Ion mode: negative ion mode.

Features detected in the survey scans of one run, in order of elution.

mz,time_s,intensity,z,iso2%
199.852,625,1.2e1,-,-
103.918,625,1.1e1,-,-
160.842,626,3.0e1,-,-
249.149,626,1.8e1,-,-
161.862,626,1.7e1,-,-
183.009,626,1.3e1,-,-
123.903,626,5.1e0,-,-
183.014,627,1.4e1,-,-
153.873,627,8.1e0,-,-
176.832,627,3.9e0,-,-
125.873,628,3.4e1,-,-
162.982,628,1.2e1,-,-
118.992,628,9.1e0,-,-
143.863,628,7.1e0,-,-
112.983,628,6.1e0,-,-
129.866,629,5.1e0,-,-
368.970,629,4.1e0,-,-
117.929,629,3.0e1,-,-
173.871,629,1.1e1,-,-
485.270,629,5.1e0,-,-
197.803,630,3.1e1,-,-
164.836,630,1.1e1,-,-
187.977,630,4.1e0,-,-
134.892,630,2.7e1,-,-
174.870,630,9.4e0,-,-
197.808,631,3.4e1,-,-
161.858,631,1.6e1,-,-
180.859,631,5.2e0,-,-
368.964,631,5.1e0,-,-
378.785,631,4.1e0,-,-
676.364,631,4.1e0,-,-
144.923,631,1.3e1,-,-
160.843,632,2.8e1,-,-
114.936,632,1.0e1,-,-
159.870,632,1.4e1,-,-
170.833,633,2.4e1,-,-
199.801,633,1.5e1,-,-
118.922,633,8.5e0,-,-
207.834,633,1.6e1,-,-
155.860,633,4.1e0,-,-
101.932,634,8.8e0,-,-
112.989,634,5.1e0,-,-
195.812,635,2.7e1,-,-
485.281,635,9.5e0,-,-
174.878,635,5.1e0,-,-
181.833,636,3.0e0,-,-
102.947,636,2.4e1,-,-
103.917,636,1.7e1,-,-
675.351,636,1.3e1,-,-
205.837,636,8.6e0,-,-
100.933,637,2.2e1,-,-
146.938,637,1.1e1,-,-
187.978,638,6.8e0,-,-
134.894,638,1.7e1,-,-
164.837,638,1.1e1,-,-
127.871,639,3.2e1,-,-
172.831,639,1.8e1,-,-
168.833,639,1.3e1,-,-
136.889,639,1.1e1,-,-
150.918,639,5.1e0,-,-
162.836,640,2.3e1,-,-
485.272,640,4.8e0,-,-
160.839,640,3.7e1,-,-
135.903,641,8.1e0,-,-
162.839,641,2.4e1,-,-
173.860,641,1.1e1,-,-
405.271,642,2.1e1,-,-
123.903,642,6.0e0,-,-
337.214,643,4.1e0,-,-
215.859,643,4.1e0,-,-
195.813,643,2.9e1,-,-
134.891,643,2.5e1,-,-
186.872,644,4.1e0,-,-
153.877,644,8.1e0,-,-
114.938,645,1.4e1,-,-
162.987,645,1.1e1,-,-
102.951,645,2.5e1,-,-
164.845,646,1.4e1,-,-
206.973,646,1.3e1,-,-
120.897,646,4.1e0,-,-
195.810,647,2.9e1,-,-
134.895,647,2.4e1,-,-
118.928,647,1.2e1,-,-
141.870,647,1.5e1,-,-
101.938,647,7.2e0,-,-
183.010,648,1.4e1,-,-
406.258,648,7.1e0,-,-
136.894,649,1.3e1,-,-
125.875,649,3.6e1,-,-
164.833,650,9.1e0,-,-
170.834,651,2.1e1,-,-
143.864,651,6.1e0,-,-
114.930,652,1.0e1,-,-
134.985,652,8.1e0,-,-
186.845,652,4.1e0,-,-
137.008,652,3.5e1,-,-
195.814,652,2.4e1,-,-
134.990,652,1.1e1,-,-
179.840,653,1.1e1,-,-
405.264,654,2.6e1,-,-
118.996,654,1.0e1,-,-
112.985,654,7.3e0,-,-
167.873,654,3.7e0,-,-
205.838,654,1.0e1,-,-
123.877,654,3.0e0,-,-
157.855,655,9.1e0,-,-
195.809,656,2.7e1,-,-
485.279,656,8.1e0,-,-
162.983,657,1.4e1,-,-
153.874,657,1.2e1,-,-
197.853,657,5.1e0,-,-
197.808,657,3.9e1,-,-
173.873,657,8.8e0,-,-
118.924,658,8.1e0,-,-
123.900,658,8.2e0,-,-
174.831,658,5.9e0,-,-
135.901,659,9.1e0,-,-
174.877,659,6.5e0,-,-
123.886,659,4.1e0,-,-
102.950,660,2.2e1,-,-
129.869,660,8.1e0,-,-
146.935,661,9.0e0,-,-
134.895,662,2.2e1,-,-
141.867,662,1.2e1,-,-
157.868,662,5.1e0,-,-
143.865,662,1.0e1,-,-
145.931,663,1.4e1,-,-
165.864,663,5.1e0,-,-
265.146,663,2.2e1,-,-
339.200,664,1.5e1,-,-
187.978,664,7.9e0,-,-
178.977,665,9.7e0,-,-
163.856,666,1.6e1,-,-
207.836,666,9.1e0,-,-
155.861,666,7.1e0,-,-
290.785,666,4.1e0,-,-
127.873,666,2.7e1,-,-
265.142,666,2.0e1,-,-
125.874,667,4.1e1,-,-
134.891,667,1.6e1,-,-
125.924,667,1.1e1,-,-
145.935,667,9.4e0,-,-
144.913,667,6.1e0,-,-
195.810,667,3.6e1,-,-
162.836,667,2.8e1,-,-
159.873,667,1.4e1,-,-
118.987,667,6.0e0,-,-
129.861,667,5.3e0,-,-
199.803,668,2.2e1,-,-
127.869,668,3.1e1,-,-
183.010,668,8.1e0,-,-
136.892,669,1.0e1,-,-
114.934,670,1.5e1,-,-
205.840,670,9.3e0,-,-
179.841,670,7.1e0,-,-
100.928,670,2.3e1,-,-
216.851,671,6.7e0,-,-
143.863,671,6.7e0,-,-
125.872,672,3.3e1,-,-
265.152,672,2.4e1,-,-
162.981,672,1.3e1,-,-
118.992,672,8.1e0,-,-
162.987,673,8.1e0,-,-
144.924,673,7.1e0,-,-
125.876,673,3.6e1,-,-
177.847,674,8.5e0,-,-
113.926,674,5.1e0,-,-
117.928,675,2.7e1,-,-
199.806,675,2.0e1,-,-
207.835,675,9.1e0,-,-
197.854,675,9.1e0,-,-
100.932,676,2.9e1,-,-
141.872,676,2.0e1,-,-
164.834,676,1.0e1,-,-
143.869,677,1.2e1,-,-
197.809,678,3.8e1,-,-
127.869,678,2.5e1,-,-
339.191,678,1.2e1,-,-
172.836,679,1.9e1,-,-
173.873,679,1.1e1,-,-
114.940,679,8.1e0,-,-
164.839,680,1.0e1,-,-
145.930,680,7.1e0,-,-
137.009,680,4.2e1,1,-
187.978,680,5.7e0,-,-
168.837,681,2.0e1,-,-
118.992,681,7.1e0,-,-
122.899,681,5.1e0,-,-
405.265,681,2.9e1,-,-
122.892,681,5.1e0,-,-
179.839,682,6.1e0,-,-
146.936,682,1.1e1,-,-
129.870,682,7.1e0,-,-
216.854,682,7.1e0,-,-
177.854,682,5.1e0,-,-
265.143,683,5.0e1,-,-
160.840,683,3.3e1,-,-
174.828,683,1.3e1,-,-
134.984,683,1.0e1,-,-
113.927,683,6.5e0,-,-
165.840,683,3.0e0,-,-
102.948,683,2.2e1,-,-
201.794,683,5.1e0,-,-
170.836,684,2.1e1,-,-
125.928,684,1.3e1,-,-
101.936,684,8.1e0,-,-
141.867,684,1.4e1,-,-
195.811,685,3.7e1,-,-
157.863,685,7.1e0,-,-
339.206,686,1.5e1,-,-
118.992,686,8.1e0,-,-
168.838,686,1.9e1,-,-
137.006,687,3.2e1,-,-
405.271,687,2.6e1,-,-
200.853,687,7.0e0,-,-
170.837,688,2.7e1,-,-
297.151,688,1.8e1,-,-
173.874,688,9.7e0,-,-
162.838,688,3.3e1,-,-
114.939,688,1.0e1,-,-
162.983,689,1.2e1,-,-
112.984,689,1.0e1,-,-
183.016,689,1.4e1,-,-
209.833,689,5.1e0,-,-
127.871,690,2.4e1,-,-
337.198,690,4.1e0,-,-
141.870,691,1.1e1,-,-
135.902,691,7.1e0,-,-
174.874,691,6.1e0,-,-
314.736,691,5.1e0,-,-
311.172,691,1.2e1,-,-
179.852,691,5.0e0,-,-
100.929,692,2.5e1,-,-
199.805,692,2.5e1,-,-
172.830,692,2.4e1,-,-
168.833,692,1.6e1,-,-
141.874,693,1.2e1,-,-
144.879,693,3.0e0,-,-
265.145,694,4.4e1,-,-
125.930,694,1.4e1,-,-
164.838,694,1.3e1,-,-
206.833,694,6.8e0,-,-
216.859,694,8.1e0,-,-
138.898,694,4.1e0,-,-
159.864,695,1.2e1,-,-
145.932,695,9.1e0,-,-
406.266,695,9.1e0,-,-
168.838,695,1.8e1,-,-
135.895,695,8.1e0,-,-
405.271,696,2.5e1,-,-
266.144,696,9.7e0,-,-
157.866,696,8.1e0,-,-
136.890,697,1.2e1,-,-
125.925,698,1.3e1,-,-
178.974,698,9.8e0,-,-
162.840,699,3.3e1,-,-
174.866,699,1.0e1,-,-
339.200,700,1.4e1,-,-
159.869,700,1.1e1,-,-
102.949,700,2.1e1,-,-
112.984,700,1.0e1,-,-
103.920,700,9.1e0,-,-
201.806,701,3.6e0,-,-
174.822,701,9.1e0,-,-
101.935,701,8.1e0,-,-
153.872,701,4.6e0,-,-
117.931,702,2.3e1,-,-
162.982,702,1.2e1,-,-
170.833,703,3.4e1,-,-
339.209,703,1.1e1,-,-
159.876,703,1.0e1,-,-
144.925,703,6.2e0,-,-
118.901,704,7.1e0,-,-
161.863,705,1.4e1,-,-
188.864,705,5.1e0,-,-
265.150,705,3.7e1,-,-
172.833,705,3.0e1,-,-
168.836,705,1.8e1,-,-
406.260,706,1.2e1,-,-
141.873,706,1.0e1,-,-
103.916,706,8.1e0,-,-
485.289,707,1.4e1,-,-
117.928,707,2.8e1,-,-
136.895,707,1.3e1,-,-
134.984,707,9.1e0,-,-
118.934,707,7.8e0,-,-
178.977,708,1.2e1,-,-
127.870,708,2.2e1,-,-
168.840,709,2.4e1,-,-
405.265,709,2.4e1,-,-
162.838,709,2.3e1,-,-
122.895,709,6.0e0,-,-
176.827,709,9.1e0,-,-
112.980,710,9.1e0,-,-
187.848,710,6.0e0,-,-
125.873,711,3.2e1,-,-
199.857,711,1.2e1,-,-
134.894,711,2.5e1,-,-
199.807,713,2.2e1,-,-
177.844,713,7.1e0,-,-
197.809,713,3.8e1,-,-
118.927,713,1.3e1,-,-
206.971,713,1.2e1,-,-
146.941,713,8.1e0,-,-
159.871,714,1.2e1,-,-
141.865,714,1.0e1,-,-
134.891,714,2.6e1,-,-
114.932,714,1.1e1,-,-
135.897,714,6.1e0,-,-
143.986,715,6.1e0,-,-
265.145,715,3.7e1,-,-
161.869,715,1.5e1,-,-
138.891,715,2.3e0,-,-
195.812,716,2.3e1,-,-
485.284,716,2.2e1,-,-
101.934,716,8.1e0,-,-
183.861,716,5.1e0,-,-
176.829,717,4.8e0,-,-
123.902,717,9.1e0,-,-
173.862,717,6.9e0,-,-
157.863,717,6.1e0,-,-
112.981,718,9.3e0,-,-
117.928,719,2.5e1,-,-
118.994,719,8.1e0,-,-
199.803,719,2.1e1,-,-
163.863,719,9.1e0,-,-
195.813,720,2.6e1,-,-
162.840,720,2.5e1,-,-
208.825,720,6.1e0,-,-
405.265,720,3.2e1,-,-
136.893,721,1.2e1,-,-
176.832,721,1.1e1,-,-
160.842,722,2.9e1,-,-
172.834,722,2.7e1,-,-
177.844,722,6.2e0,-,-
114.933,723,1.3e1,-,-
339.206,723,1.0e1,-,-
173.869,723,5.1e0,-,-
100.932,724,3.0e1,-,-
161.865,724,1.7e1,-,-
183.014,724,1.2e1,-,-
127.871,724,2.2e1,-,-
311.165,724,1.3e1,-,-
200.851,724,8.7e0,-,-
134.896,725,2.6e1,-,-
485.286,726,1.9e1,-,-
123.904,726,4.1e0,-,-
114.938,726,9.1e0,-,-
103.920,726,8.1e0,-,-
174.870,726,7.1e0,-,-
137.007,727,3.5e1,-,-
134.893,728,2.9e1,-,-
168.837,728,2.7e1,-,-
101.933,728,6.1e0,-,-
485.276,729,2.2e1,-,-
161.861,729,1.8e1,-,-
172.829,730,2.2e1,-,-
112.986,730,8.1e0,-,-
216.855,730,6.3e0,-,-
182.862,730,5.1e0,-,-
405.257,730,2.6e1,-,-
114.935,730,1.8e1,-,-
103.923,730,9.0e0,-,-
118.990,730,8.9e0,-,-
381.226,730,6.1e0,-,-
117.931,731,2.3e1,-,-
164.834,731,1.1e1,-,-
311.171,731,2.2e1,-,-
102.947,731,1.9e1,-,-
125.928,732,2.0e1,-,-
279.161,732,6.1e0,-,-
208.822,732,5.8e0,-,-
136.897,733,1.4e1,-,-
113.927,733,6.3e0,-,-
145.931,734,5.1e0,-,-
637.155,734,4.1e0,-,-
170.832,734,3.1e1,-,-
100.931,735,3.7e1,-,-
199.846,735,1.3e1,-,-
112.985,736,6.1e0,-,-
206.972,737,1.6e1,-,-
157.862,737,5.1e0,-,-
172.833,737,2.6e1,-,-
177.849,738,6.1e0,-,-
119.905,738,3.0e0,-,-
159.864,738,1.3e1,-,-
103.914,738,4.1e0,-,-
485.279,739,2.3e1,-,-
114.940,739,1.4e1,-,-
141.869,739,1.2e1,-,-
118.990,739,8.7e0,-,-
155.866,739,6.1e0,-,-
160.839,739,2.6e1,-,-
208.819,739,7.1e0,-,-
265.145,740,9.1e0,-,-
101.927,740,5.1e0,-,-
117.927,740,2.5e1,-,-
157.861,740,5.1e0,-,-
168.838,741,2.4e1,-,-
195.809,741,2.3e1,-,-
